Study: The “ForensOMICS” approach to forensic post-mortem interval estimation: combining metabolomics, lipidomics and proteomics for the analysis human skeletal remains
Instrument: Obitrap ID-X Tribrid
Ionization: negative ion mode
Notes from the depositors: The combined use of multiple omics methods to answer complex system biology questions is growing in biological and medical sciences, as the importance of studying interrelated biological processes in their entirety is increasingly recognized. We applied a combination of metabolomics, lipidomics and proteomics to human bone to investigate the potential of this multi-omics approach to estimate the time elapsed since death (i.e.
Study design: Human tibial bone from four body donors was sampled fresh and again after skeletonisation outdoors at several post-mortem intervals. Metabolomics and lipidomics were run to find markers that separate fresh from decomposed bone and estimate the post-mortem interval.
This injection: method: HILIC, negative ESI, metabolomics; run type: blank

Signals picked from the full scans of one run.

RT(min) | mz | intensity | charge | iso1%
9.41 | 115.921 | 1.0e5 | - | -
9.42 | 129.976 | 7.1e4 | - | -
9.43 | 146.966 | 7.4e5 | - | -
9.43 | 144.924 | 7.9e4 | - | -
9.44 | 112.986 | 1.6e6 | - | -
9.46 | 112.986 | 1.5e6 | - | -
9.46 | 146.966 | 6.8e5 | - | -
9.47 | 115.921 | 1.1e5 | - | -
9.52 | 115.921 | 1.1e5 | - | -
9.55 | 262.990 | 8.6e4 | - | -
9.55 | 157.012 | 1.6e5 | - | -
9.56 | 115.921 | 1.1e5 | - | -
9.56 | 165.019 | 6.9e4 | - | -
9.56 | 174.002 | 7.4e4 | 1 | 4
9.58 | 112.986 | 1.3e6 | - | -
9.59 | 146.966 | 5.9e5 | - | -
9.60 | 115.921 | 1.1e5 | - | -
9.62 | 146.966 | 5.0e5 | - | -
9.62 | 162.982 | 3.5e5 | - | -
9.63 | 115.921 | 1.1e5 | - | -
9.68 | 115.921 | 1.1e5 | - | -
9.75 | 187.098 | 1.5e5 | 1 | 12
9.76 | 115.921 | 1.1e5 | - | -
9.77 | 112.986 | 1.2e6 | - | -
9.78 | 146.966 | 5.0e5 | - | -
9.78 | 116.929 | 1.2e5 | - | -
9.78 | 115.921 | 1.0e5 | - | -
9.81 | 116.929 | 1.2e5 | - | -
9.83 | 146.966 | 3.8e5 | - | -
9.84 | 116.929 | 1.3e5 | - | -
9.85 | 115.921 | 9.2e4 | - | -
9.85 | 112.986 | 1.2e6 | - | -
9.92 | 115.921 | 1.0e5 | - | -
9.92 | 146.966 | 4.6e5 | - | -
9.94 | 146.966 | 4.6e5 | - | -
9.99 | 173.082 | 1.3e5 | 1 | 9
9.99 | 146.966 | 4.2e5 | - | -
9.99 | 144.923 | 7.2e4 | - | -
10.01 | 115.921 | 9.4e4 | - | -
10.01 | 116.929 | 1.6e5 | - | -
